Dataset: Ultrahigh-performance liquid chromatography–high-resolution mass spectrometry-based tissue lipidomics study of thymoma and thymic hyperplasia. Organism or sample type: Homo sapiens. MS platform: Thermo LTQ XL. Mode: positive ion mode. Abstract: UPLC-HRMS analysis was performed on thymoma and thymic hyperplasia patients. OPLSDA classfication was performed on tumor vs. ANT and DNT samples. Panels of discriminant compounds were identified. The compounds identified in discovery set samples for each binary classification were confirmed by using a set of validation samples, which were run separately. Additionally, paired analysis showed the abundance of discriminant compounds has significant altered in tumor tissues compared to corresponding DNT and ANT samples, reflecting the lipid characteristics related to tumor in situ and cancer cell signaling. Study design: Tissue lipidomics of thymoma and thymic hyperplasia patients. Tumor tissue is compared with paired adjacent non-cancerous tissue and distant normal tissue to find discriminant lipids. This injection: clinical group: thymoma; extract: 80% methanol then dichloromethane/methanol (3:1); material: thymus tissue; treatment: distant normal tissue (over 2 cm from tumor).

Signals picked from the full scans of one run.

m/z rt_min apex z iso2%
638.572 10.34 3.8e4 1 16
770.622 10.34 1.4e4 - -
384.359 10.36 2.0e4 - -
786.637 10.36 1.8e4 - -
746.641 10.36 1.5e4 - -
610.524 10.36 9.6e3 - -
615.495 10.37 8.9e4 1 9
805.592 10.39 1.2e4 1 -
189.102 10.42 4.0e4 - -
708.510 10.42 1.0e4 - -
734.604 10.43 3.2e4 - -
760.557 10.43 1.0e4 - -
804.588 10.45 2.2e4 - -
103.123 10.45 1.3e4 - -
786.675 10.45 9.7e3 - -
657.485 10.47 7.1e4 1 -
664.587 10.47 5.1e4 1 11
356.352 10.47 1.2e4 - -
641.511 10.48 5.4e4 1 -
768.690 10.48 1.0e4 - -
422.303 10.50 4.2e4 - -
774.563 10.50 3.6e4 - -
412.378 10.50 1.9e4 - -
874.666 10.50 1.6e4 1 -
810.630 10.50 1.0e4 - -
356.316 10.50 1.0e4 - -
174.160 10.51 3.7e4 - -
338.333 10.51 1.0e4 - -
824.651 10.53 3.9e4 1 16
705.563 10.53 2.0e4 - -
760.612 10.53 1.4e4 - -
386.353 10.54 3.9e4 - -
200.117 10.54 1.5e4 - -
336.326 10.54 9.6e3 - -
720.609 10.54 9.5e3 - -
775.566 10.56 1.7e4 - -
384.357 10.56 1.6e4 - -
431.411 10.56 9.6e3 - -
198.239 10.57 2.5e4 - -
732.591 10.57 2.1e4 1 -
764.630 10.57 1.1e4 - -
130.159 10.57 1.1e4 - -
704.560 10.59 3.7e4 - -
754.589 10.59 2.0e4 - -
735.608 10.59 1.3e4 1 -
338.331 10.59 1.3e4 - -
778.595 10.59 1.1e4 - -
755.579 10.60 1.0e5 - -
772.640 10.60 1.4e4 - -
786.577 10.60 9.9e3 - -
566.550 10.62 7.7e4 1 -
800.554 10.62 1.8e4 - -
842.590 10.62 1.4e4 - -
780.590 10.63 8.2e4 1 -
200.120 10.63 1.5e4 - -
762.657 10.65 3.0e4 1 -
762.555 10.65 2.5e4 - -
762.499 10.65 1.3e4 - -
788.720 10.65 9.9e3 - -
762.542 10.66 2.8e4 - -
728.591 10.66 2.0e4 1 -
756.582 10.66 1.7e4 - -
728.526 10.66 1.3e4 - -
766.612 10.68 1.8e4 - -
734.548 10.68 1.6e4 - -
770.551 10.68 1.1e4 - -
605.522 10.68 1.0e4 - -
759.673 10.69 1.9e4 - -
758.607 10.69 1.6e4 - -
763.671 10.69 1.2e4 - -
966.167 10.69 1.0e4 - -
198.241 10.71 2.9e4 - -
785.587 10.71 2.4e4 - -
826.644 10.71 1.1e4 - -
702.561 10.71 1.1e4 - -
762.532 10.72 2.1e4 - -
190.653 10.72 1.8e4 - -
762.726 10.72 1.2e4 - -
762.738 10.72 9.4e3 - -
762.665 10.74 2.7e4 - -
826.629 10.74 2.3e4 1 -
797.640 10.74 1.5e4 - -
762.713 10.74 1.5e4 - -
762.487 10.74 1.4e4 - -
752.540 10.76 2.9e4 - -
728.584 10.76 2.4e4 - -
781.617 10.77 1.4e4 - -
792.580 10.77 1.0e4 - -
762.714 10.77 1.0e4 - -
788.584 10.79 1.1e5 - -
788.647 10.79 1.1e5 - -
766.574 10.79 5.7e4 1 -
198.242 10.79 3.1e4 - -
763.648 10.79 2.1e4 - -
788.731 10.79 2.0e4 - -
804.573 10.79 1.8e4 - -
760.683 10.79 9.5e3 - -
200.115 10.80 2.0e4 - -
866.652 10.80 1.8e4 - -
759.585 10.80 1.1e4 - -
789.489 10.80 9.7e3 - -
788.668 10.82 7.0e4 1 14
788.562 10.82 5.8e4 1 -
788.548 10.82 4.1e4 - -
789.669 10.82 3.7e4 1 -
789.564 10.82 2.4e4 - -
760.609 10.82 1.8e4 - -
759.688 10.82 1.1e4 - -
790.594 10.83 1.7e4 - -
752.595 10.83 1.6e4 - -
752.523 10.83 1.4e4 - -
789.740 10.83 1.1e4 - -
759.593 10.83 1.1e4 - -
788.688 10.85 6.5e4 - -
762.676 10.85 1.9e4 - -
788.449 10.85 1.6e4 3 -
759.574 10.85 1.4e4 - -
865.649 10.86 6.4e4 - -
788.545 10.86 5.8e4 1 -
815.653 10.86 2.2e4 - -
788.373 10.86 1.4e4 2 -
789.778 10.86 9.4e3 - -
788.701 10.88 3.4e4 1 -
788.720 10.88 3.3e4 1 -
826.570 10.88 3.1e4 - -
200.116 10.88 2.2e4 - -
788.474 10.88 2.0e4 3 -
789.723 10.88 1.8e4 - -
789.508 10.88 1.5e4 - -
788.388 10.88 1.2e4 - -
789.768 10.88 1.0e4 - -
197.157 10.89 2.9e4 2 -
788.416 10.89 1.6e4 - -
788.321 10.89 1.2e4 2 -
788.355 10.89 1.0e4 2 -
789.818 10.89 9.6e3 - -
814.674 10.91 6.9e4 1 -
200.119 10.91 1.9e4 - -
197.407 10.91 1.4e4 - -
788.244 10.91 9.5e3 - -
789.563 10.92 2.6e4 - -
752.584 10.92 1.9e4 - -
872.566 10.92 1.3e4 - -
788.823 10.92 1.2e4 - -
786.576 10.92 9.6e3 - -
202.920 10.92 9.5e3 - -
789.649 10.94 7.8e4 1 -
789.695 10.94 3.1e4 - -
812.698 10.94 2.5e4 - -
827.572 10.94 1.5e4 - -
1172.957 10.94 1.4e4 - -
384.358 10.94 1.3e4 - -
273.494 10.94 1.2e4 - -
789.585 10.95 5.7e4 1 -
592.565 10.95 3.9e4 1 -
788.523 10.95 3.3e4 1 -
788.727 10.95 3.2e4 - -
788.505 10.95 3.1e4 - -
811.709 10.95 2.8e4 1 -
800.639 10.95 1.5e4 1 -
788.806 10.95 1.3e4 - -
752.595 10.95 1.2e4 - -
966.231 10.95 1.2e4 - -
413.785 10.95 1.1e4 - -
788.653 10.97 9.9e4 1 20
811.631 10.97 3.2e4 - -
788.709 10.97 3.1e4 1 -
792.626 10.97 2.7e4 - -
833.647 10.97 2.5e4 1 -
735.609 10.97 1.8e4 - -
788.407 10.97 1.2e4 3 -
788.458 10.98 1.5e4 3 -
429.438 10.98 1.4e4 - -
1171.954 10.98 1.3e4 - -
788.513 11.00 3.6e4 - -
789.540 11.00 2.1e4 - -
811.743 11.00 1.6e4 - -
811.585 11.00 1.2e4 - -
788.937 11.00 1.0e4 - -
788.503 11.01 2.5e4 - -
788.754 11.01 2.4e4 - -
618.581 11.01 1.6e4 - -
789.495 11.01 1.1e4 - -
788.396 11.01 1.0e4 - -
881.630 11.01 1.0e4 - -
807.634 11.01 9.4e3 - -
734.605 11.03 4.9e4 - -
970.717 11.03 3.5e4 1 -
198.244 11.03 2.9e4 - -
788.472 11.03 1.8e4 - -
788.677 11.04 4.9e4 1 -
384.336 11.04 1.2e4 - -
811.724 11.04 1.2e4 - -
788.549 11.06 4.4e4 - -
200.118 11.06 1.9e4 - -
804.588 11.06 1.1e4 - -
716.558 11.07 1.3e4 1 -
637.559 11.09 4.2e4 1 -
198.243 11.09 2.3e4 - -
641.511 11.09 1.0e4 - -
760.621 11.13 1.6e4 - -
791.580 11.13 1.5e4 - -
814.692 11.13 1.2e4 - -
704.561 11.13 1.0e4 - -
644.597 11.16 3.8e4 1 13
789.647 11.16 2.3e4 - -
890.662 11.16 1.7e4 - -
752.540 11.16 1.1e4 - -
662.572 11.18 1.7e4 1 -
384.336 11.18 1.5e4 - -
788.521 11.18 1.4e4 1 38
824.661 11.18 1.4e4 - -
730.578 11.19 1.8e4 1 -
891.665 11.21 1.2e4 - -
788.676 11.23 1.7e4 - -
814.598 11.24 1.3e4 - -
798.652 11.24 1.1e4 - -
788.539 11.26 1.7e4 - -
791.642 11.26 1.2e4 - -
837.682 11.29 2.1e4 - -
789.588 11.32 2.3e4 1 -
762.636 11.32 1.9e4 - -
762.577 11.32 1.7e4 1 -
824.651 11.33 2.4e4 1 28
198.246 11.35 1.9e4 - -
823.638 11.37 2.4e4 - -
429.450 11.38 9.7e3 - -
788.540 11.40 2.8e4 - -
814.671 11.41 2.2e4 - -
789.669 11.41 1.3e4 1 -
384.365 11.41 1.1e4 - -
338.328 11.41 9.6e3 - -
842.652 11.44 1.5e4 - -
200.115 11.46 1.3e4 - -
789.647 11.47 2.0e4 - -
198.245 11.47 1.8e4 - -
838.685 11.47 1.0e4 - -
788.582 11.49 3.2e4 - -
720.555 11.49 9.5e3 - -
762.641 11.52 1.0e4 - -
823.601 11.55 1.7e4 - -
789.593 11.57 1.9e4 - -
767.578 11.57 1.6e4 - -
811.642 11.57 1.1e4 - -
754.559 11.60 1.7e4 - -
822.599 11.62 3.6e4 - -
716.559 11.63 4.3e4 - -
747.622 11.63 1.0e4 - -
384.335 11.65 1.5e4 - -
746.536 11.66 1.7e4 1 -
200.119 11.66 1.5e4 - -
788.674 11.66 1.1e4 1 -
776.617 11.68 5.5e4 1 14
717.562 11.68 1.9e4 - -
606.515 11.69 1.0e4 1 -
756.634 11.71 2.8e4 1 -
814.672 11.71 1.5e4 - -
606.523 11.72 1.3e4 - -
787.669 11.74 1.9e4 - -
605.521 11.74 1.8e4 - -
746.509 11.74 1.1e4 - -
384.337 11.76 1.9e4 - -
773.652 11.76 1.4e4 - -
746.635 11.76 1.1e4 - -
605.531 11.76 1.1e4 - -
788.661 11.77 2.1e4 1 25
338.332 11.77 1.5e4 - -
198.246 11.79 1.7e4 - -
605.513 11.80 1.9e4 - -
384.357 11.80 1.7e4 - -
788.543 11.80 1.6e4 1 -
746.620 11.82 1.4e4 - -
808.665 11.85 2.9e4 - -
662.571 11.88 1.4e4 1 -
200.116 11.88 1.1e4 - -
809.668 11.91 1.6e4 1 -
824.652 11.93 7.7e4 1 14
200.114 11.95 1.0e4 - -
384.336 11.96 1.9e4 1 -
789.665 11.96 1.1e4 - -
429.394 11.98 1.1e4 1 -
762.655 11.99 1.6e4 - -
429.417 11.99 1.3e4 - -
761.653 12.04 4.1e4 - -
184.073 12.06 2.7e4 - -
138.055 12.09 6.3e4 - -
142.026 12.12 1.2e4 - -
844.606 12.17 1.0e5 1 11
814.687 12.17 5.4e4 1 5
866.662 12.17 4.3e4 1 16
198.246 12.17 1.4e4 - -
804.589 12.17 1.2e4 1 -
848.651 12.20 1.1e4 1 -
798.600 12.22 1.6e4 - -
780.617 12.22 1.4e4 - -
200.122 12.22 9.6e3 - -
783.599 12.24 1.8e4 - -
833.700 12.24 1.1e4 - -
646.576 12.25 1.1e4 - -
780.564 12.28 1.3e4 1 -
384.356 12.30 2.4e4 1 -
429.418 12.30 1.3e4 - -
831.695 12.32 8.9e4 1 -
777.619 12.32 1.5e4 - -
429.368 12.32 1.0e4 - -
200.118 12.32 1.0e4 - -
384.337 12.33 2.5e4 1 -
802.571 12.33 1.0e4 - -
384.325 12.37 1.0e4 - -
802.631 12.38 5.9e4 1 11
423.306 12.40 1.2e4 - -
429.418 12.43 1.4e4 - -
177.034 12.45 1.1e5 - -
167.013 12.45 8.2e4 - -
198.241 12.48 1.2e4 - -
825.681 12.54 1.9e4 1 -
198.244 12.63 1.2e4 - -
829.677 12.64 2.3e4 1 -
586.539 12.68 9.7e3 - -
850.667 12.69 4.6e4 1 17
125.107 12.72 2.0e4 - -
115.123 12.76 1.4e4 - -
113.107 12.77 2.9e4 - -
690.603 12.79 5.5e4 1 9
338.332 12.79 1.0e4 - -
167.013 12.82 8.5e4 - -
667.526 12.82 2.4e4 1 11
384.337 12.82 2.2e4 1 -
683.500 12.86 1.4e4 1 -
614.561 12.86 1.3e4 - -
633.485 12.89 1.9e4 1 -
640.587 12.91 5.3e4 1 -
824.652 12.91 5.1e4 1 13
617.510 12.91 2.9e4 1 -
198.243 12.91 1.2e4 - -
118.086 13.01 1.1e5 - -
659.500 13.07 9.8e3 - -
666.602 13.09 2.6e4 1 -
429.396 13.09 1.6e4 - -
643.526 13.09 1.2e4 1 -
704.558 13.09 9.5e3 1 -
876.684 13.10 8.2e4 1 14
806.605 13.10 5.7e4 1 -
332.331 13.12 1.2e4 - -
782.593 13.15 2.2e4 - -
429.418 13.15 1.7e4 - -
384.337 13.15 1.6e4 - -
1134.786 13.20 1.2e4 - -
304.300 13.22 2.1e4 - -
103.123 13.24 3.2e4 - -
429.422 13.27 9.5e3 - -
198.246 13.29 1.0e4 - -
827.670 13.30 1.4e4 - -
103.131 13.32 3.6e4 - -
429.420 13.32 1.1e4 1 -
125.986 13.34 3.1e4 - -
579.590 13.35 6.8e4 1 -
122.096 13.35 2.0e4 - -
623.644 13.35 1.9e4 1 -
186.044 13.40 9.5e4 - -
436.341 13.40 2.9e4 - -
111.091 13.42 2.1e4 - -
832.620 13.44 2.1e4 1 -
198.249 13.44 1.1e4 - -
189.097 13.44 9.4e3 - -
457.436 13.45 2.0e4 - -
800.653 13.49 3.1e4 - -
826.666 13.49 2.7e4 - -
104.107 13.49 1.9e4 - -
708.511 13.49 1.9e4 - -
273.254 13.49 1.3e4 - -
429.396 13.50 1.3e4 - -
667.606 13.50 9.8e3 1 -
130.159 13.52 2.2e4 - -
427.389 13.54 1.6e4 - -
666.603 13.55 2.5e4 - -
801.656 13.57 1.5e4 - -
630.617 13.62 1.2e4 1 -
813.648 13.67 6.2e4 1 -
814.730 13.67 4.3e4 1 -
813.740 13.67 3.1e4 - -
384.337 13.67 1.9e4 - -
426.319 13.69 3.0e4 2 -
789.670 13.69 1.2e4 - -
813.553 13.70 1.9e4 - -
826.163 13.70 1.4e4 - -
813.729 13.72 6.7e4 - -
852.682 13.72 5.1e4 1 -
813.576 13.72 2.5e4 1 -
813.526 13.72 1.3e4 - -
200.117 13.72 1.2e4 - -
814.804 13.72 1.2e4 - -
951.632 13.72 1.1e4 1 -
813.603 13.73 2.8e4 1 16
814.745 13.73 2.6e4 1 -
816.711 13.73 2.2e4 - -
813.782 13.73 2.0e4 1 27
813.809 13.73 1.9e4 1 -
815.658 13.73 1.4e4 - -
814.777 13.73 1.1e4 1 -
